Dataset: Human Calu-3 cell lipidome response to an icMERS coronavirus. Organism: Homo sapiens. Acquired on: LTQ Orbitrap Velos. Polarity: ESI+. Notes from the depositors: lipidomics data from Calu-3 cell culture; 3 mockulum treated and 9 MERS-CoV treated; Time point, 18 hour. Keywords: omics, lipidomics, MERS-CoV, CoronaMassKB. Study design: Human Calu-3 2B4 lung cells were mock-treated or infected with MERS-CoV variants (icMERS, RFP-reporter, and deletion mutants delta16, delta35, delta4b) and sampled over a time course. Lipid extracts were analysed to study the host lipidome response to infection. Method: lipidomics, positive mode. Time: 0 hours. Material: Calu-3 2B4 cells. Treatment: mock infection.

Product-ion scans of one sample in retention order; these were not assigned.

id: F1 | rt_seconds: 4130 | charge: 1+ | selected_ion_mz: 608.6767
m/z|Relative
139.1257|3
153.0747|2
284.3264|6
285.3091|6
286.3568|4
300.3367|21
341.4106|11
356.4331|18
548.6345|2
552.4415|17
590.1813|5
590.9246|30
591.7032|100
592.3098|3
//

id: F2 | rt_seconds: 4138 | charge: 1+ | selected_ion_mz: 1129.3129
m/z|Relative
147.0653|24
149.0446|69
207.0312|20
221.0839|100
222.0843|21
223.0793|8
225.0424|60
226.0406|9
239.0941|25
266.9994|22
281.0506|74
282.0512|18
283.0475|12
285.0089|28
286.0109|7
287.0075|7
299.0613|47
300.0630|15
301.0589|10
326.9644|8
341.0169|59
342.0162|27
343.0154|18
344.9741|10
355.0696|69
356.0701|29
357.0662|24
359.0281|49
360.0294|18
361.0238|15
400.9825|10
415.0371|16
416.0353|11
429.0888|11
552.6060|50
578.6224|62
//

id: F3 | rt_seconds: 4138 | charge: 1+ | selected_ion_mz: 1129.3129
m/z|Relative
147.0656|21
149.0445|69
150.0439|7
167.0553|5
207.0321|27
209.0107|5
221.0840|100
222.0849|22
225.0429|53
226.0431|11
230.8913|4
239.0950|29
240.0962|7
266.9987|23
281.0507|79
282.0512|21
285.0093|37
286.0091|11
299.0611|47
300.0609|11
324.9866|5
326.9655|8
341.0171|69
342.0179|29
344.9778|9
355.0696|85
356.0693|37
359.0284|55
360.0285|18
400.9832|19
401.9849|9
415.0361|18
416.0381|10
429.0880|14
430.0882|9
475.0107|5
//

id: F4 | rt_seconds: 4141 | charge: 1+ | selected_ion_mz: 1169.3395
m/z|Relative
341.4165|12
357.2579|13
388.9042|12
469.3603|12
496.2812|11
514.4299|21
517.5163|17
532.4922|25
546.4352|11
560.4507|31
566.4403|10
783.9531|23
836.8528|11
852.0342|11
862.0267|16
867.7489|18
868.9467|14
872.9253|13
903.8607|16
925.9285|14
964.2174|13
967.9232|32
996.2390|12
1023.8677|15
1027.4792|16
1050.3906|36
1085.0973|20
1092.1440|17
1094.1547|29
1110.1741|64
1111.1218|45
1111.8536|25
1124.2203|20
1142.1383|15
1152.1835|100
1152.9763|56
//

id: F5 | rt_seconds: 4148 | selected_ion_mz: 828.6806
m/z|Relative
183.9957|100
504.5690|3
527.5166|3
564.5717|3
574.6818|2
575.5881|2
576.4773|4
592.5396|2
600.6555|4
629.6143|3
687.8264|6
743.7492|3
768.8734|7
769.7886|10
770.8449|3
810.8721|19
811.7126|6
//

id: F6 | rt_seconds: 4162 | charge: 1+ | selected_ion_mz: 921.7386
m/z|Relative
293.2053|4
311.2606|9
312.2407|4
339.3101|3
575.5732|94
576.5673|100
621.5529|10
622.5760|14
649.6008|9
650.5965|13
886.8877|4
903.8693|11
904.8336|42
//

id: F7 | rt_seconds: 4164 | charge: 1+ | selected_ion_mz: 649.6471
m/z|Relative
127.0056|12
137.0711|5
141.0436|21
151.0555|4
153.1141|3
155.1520|27
165.0914|4
169.0928|36
181.1099|4
183.1210|26
197.1401|36
211.2401|29
225.2580|31
239.1919|42
253.2839|37
257.2522|7
263.2700|4
265.2509|3
267.2096|28
281.3470|17
295.2102|10
297.2335|60
337.4114|51
339.3331|3
375.4133|91
379.3986|4
393.3866|100
561.5463|3
575.5391|4
589.4993|10
590.7169|4
591.5016|3
593.4984|8
607.7039|11
631.6284|22
632.6807|5
//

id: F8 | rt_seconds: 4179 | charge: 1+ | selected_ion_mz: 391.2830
m/z|Relative
71.0983|14
113.0639|26
148.9849|97
166.9966|21
261.0340|15
277.9518|3
279.1483|100
373.3847|8
374.4136|3
//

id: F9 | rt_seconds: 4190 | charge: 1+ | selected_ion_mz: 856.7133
m/z|Relative
183.9792|100
574.6666|3
592.6180|2
601.6136|2
602.6464|3
797.8018|2
837.8993|2
838.8455|6
//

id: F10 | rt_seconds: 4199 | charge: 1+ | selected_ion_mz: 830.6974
m/z|Relative
183.9810|100
573.5489|6
574.5450|9
602.6266|5
689.7179|9
812.9409|11
//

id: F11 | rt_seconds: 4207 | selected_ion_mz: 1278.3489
m/z|Relative
266.9896|10
281.0611|53
282.0753|14
283.0473|12
299.0042|4
300.1791|5
325.0518|13
327.1112|12
341.0685|39
342.1297|24
355.0557|100
356.1367|39
357.1743|30
359.0127|9
361.0880|4
369.2298|10
415.1237|14
429.1934|91
430.1801|50
431.1304|31
503.1069|62
504.2537|29
505.2098|15
577.2901|6
579.2830|7
669.6230|5
999.8856|5
1090.2111|4
1204.3987|4
1218.2114|7
1225.4146|4
1242.3641|6
1245.1346|6
1247.5780|5
1260.6531|13
1261.4138|18
//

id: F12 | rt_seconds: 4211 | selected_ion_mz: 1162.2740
m/z|Relative
580.7668|49
581.6863|100
582.6191|47
//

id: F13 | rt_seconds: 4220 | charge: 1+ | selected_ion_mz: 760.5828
m/z|Relative
183.9963|100
741.8248|3
742.8662|7
743.8196|6
//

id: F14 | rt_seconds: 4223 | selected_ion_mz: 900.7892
m/z|Relative
313.2708|6
314.2719|6
551.6089|12
552.6046|27
553.5921|19
577.6470|12
578.6270|28
579.6052|23
598.5886|2
599.6013|3
600.6227|4
601.5945|4
625.6122|9
626.6486|35
627.6231|35
865.8610|5
882.9061|22
883.8328|100
884.4340|3
//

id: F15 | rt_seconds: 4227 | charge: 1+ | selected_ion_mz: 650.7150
m/z|Relative
155.0357|3
157.1465|4
159.0772|4
171.0811|5
173.1618|3
182.9047|4
185.1345|5
187.1899|4
199.1470|6
201.0958|4
211.2033|4
213.1132|7
223.2138|3
225.1598|3
227.1037|3
247.2282|4
295.2248|19
300.3022|4
313.2625|16
321.2994|3
323.3365|3
329.3260|3
339.3271|32
351.3244|6
369.3102|45
371.3962|4
385.3445|6
387.3507|5
559.5498|7
577.5923|11
595.6359|4
632.9318|4
633.9902|32
634.7616|100
//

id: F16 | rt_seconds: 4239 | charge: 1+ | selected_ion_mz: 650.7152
m/z|Relative
97.1007|3
101.1201|2
111.1171|2
191.8714|2
191.8819|2
231.9533|2
274.2971|2
282.3148|6
295.3002|4
296.3304|10
300.3255|40
323.3317|5
338.3777|8
340.3564|10
341.3599|21
342.3588|2
352.3904|9
356.3878|34
356.9111|2
389.1335|2
426.2949|2
632.7147|4
650.7106|100
//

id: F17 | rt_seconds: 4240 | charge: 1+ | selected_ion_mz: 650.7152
m/z|Relative
139.0633|3
153.1009|2
300.3308|5
632.7802|19
633.7464|100
//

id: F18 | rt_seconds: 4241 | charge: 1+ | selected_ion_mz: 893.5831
m/z|Relative
184.0090|2
340.0650|10
501.5857|77
517.7880|3
519.0193|10
519.7321|100
536.7651|2
565.6618|4
609.6207|3
610.5866|3
611.5920|4
636.1426|6
637.7092|11
639.6730|6
650.7063|3
665.6310|2
710.9526|2
833.6473|8
834.8368|6
835.7170|8
875.1779|6
876.3203|17
//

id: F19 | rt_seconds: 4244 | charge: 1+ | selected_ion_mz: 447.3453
m/z|Relative
85.0209|21
99.1376|18
141.0293|72
148.8945|6
289.0887|100
307.1606|33
429.3972|4
//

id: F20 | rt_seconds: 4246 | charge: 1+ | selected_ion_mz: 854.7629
m/z|Relative
183.9709|10
241.2851|3
294.3231|2
311.2195|4
312.2801|3
509.5364|37
510.5466|64
570.5959|4
571.5920|10
572.5663|23
573.6354|15
574.5547|11
575.6703|6
576.6816|2
577.6786|2
595.6091|2
596.4423|4
597.5583|37
598.5604|100
599.5779|29
600.5751|14
601.7026|9
609.6782|4
610.5532|8
626.6698|6
627.7020|3
795.9670|4
796.9306|8
797.8623|3
837.2290|4
838.0043|16
838.9217|48
//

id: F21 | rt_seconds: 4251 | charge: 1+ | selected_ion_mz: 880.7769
m/z|Relative
184.0370|12
240.2330|7
241.2887|4
311.2403|4
312.3173|4
313.2943|4
535.6206|52
536.6730|71
551.6430|5
573.6406|7
574.6338|12
575.6357|8
596.6298|9
597.6190|21
598.6544|32
599.5963|26
600.6381|19
601.6573|12
602.6689|5
603.6812|4
609.6252|6
610.7410|14
622.7132|3
623.5925|39
624.5927|100
625.6562|42
626.6690|16
627.7817|7
628.7070|4
653.7540|4
796.8399|4
821.8192|5
822.8075|13
823.7638|5
863.8348|16
864.8549|60
//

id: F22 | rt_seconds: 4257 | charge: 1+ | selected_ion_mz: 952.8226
m/z|Relative
293.2278|3
294.3087|2
311.2213|5
312.2349|4
603.6276|14
604.6927|2
605.6580|47
606.6272|100
607.5964|39
624.5667|2
649.6172|4
650.5812|11
651.6126|8
652.6249|9
653.6031|23
917.9204|3
934.9103|28
935.8711|51
//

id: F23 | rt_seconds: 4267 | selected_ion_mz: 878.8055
m/z|Relative
550.6089|2
577.6317|30
578.6154|100
579.5831|92
603.6049|11
604.6182|34
605.6227|39
819.7250|7
860.8693|3
861.8355|29
//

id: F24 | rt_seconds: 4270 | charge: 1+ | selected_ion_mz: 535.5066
m/z|Relative
125.1464|4
135.0393|5
141.1630|6
155.1207|9
169.1844|6
211.1523|4
219.2683|6
225.2174|9
237.2385|11
253.0642|7
263.2729|6
269.2927|4
281.1569|35
282.3236|5
283.3021|6
295.3085|11
299.2672|8
307.3509|23
323.0755|4
335.1749|4
451.4629|5
461.4048|5
475.4173|7
477.3255|12
489.5569|8
499.5890|5
501.5307|4
503.1746|45
517.4927|72
518.5322|24
519.2174|100
527.1562|13
//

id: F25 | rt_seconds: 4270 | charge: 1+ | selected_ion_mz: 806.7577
m/z|Relative
95.0852|2
124.9994|3
184.0729|100
185.0764|17
186.0778|6
239.2357|3
267.2679|28
268.2713|17
539.5963|2
//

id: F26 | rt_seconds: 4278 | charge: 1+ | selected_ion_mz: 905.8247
m/z|Relative
577.7127|3
578.6962|3
579.6601|2
601.6227|2
603.6741|15
604.6770|56
605.6737|100
606.6614|75
607.5737|2
621.6212|3
631.6413|3
632.6994|3
649.6979|3
888.1559|4
888.9313|33
//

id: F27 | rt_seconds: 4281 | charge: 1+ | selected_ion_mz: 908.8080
m/z|Relative
311.2769|4
563.6395|100
599.6771|3
603.6417|5
604.7376|4
609.6439|12
623.6675|4
624.6599|2
625.6349|68
626.6293|34
627.6249|4
635.6356|4
649.6432|4
651.6131|17
653.6959|2
891.2661|3
891.9022|42
//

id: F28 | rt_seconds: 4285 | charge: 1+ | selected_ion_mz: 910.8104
m/z|Relative
104.9511|29
122.1162|30
146.1070|31
199.1503|38
245.7616|36
313.2534|53
402.9987|32
417.6626|45
443.1768|37
603.5398|37
604.5248|57
605.5446|78
606.5500|62
625.5145|60
626.5210|87
627.5192|100
628.5311|58
719.9609|29
764.4966|33
830.1992|40
//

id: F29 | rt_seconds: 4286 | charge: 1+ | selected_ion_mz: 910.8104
m/z|Relative
311.1216|3
312.2859|4
561.6609|2
563.5585|33
564.5967|100
565.5723|84
579.6959|2
609.5940|3
610.6049|10
611.5889|12
624.5844|2
625.6725|7
626.5699|15
627.5435|15
628.5776|3
637.7061|3
650.6412|5
651.6821|9
652.6019|16
653.6104|28
892.0056|2
892.9531|6
893.8276|87
910.8116|24
//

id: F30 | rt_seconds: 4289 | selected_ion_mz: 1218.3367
m/z|Relative
608.8336|59
609.7303|100
610.6746|38
//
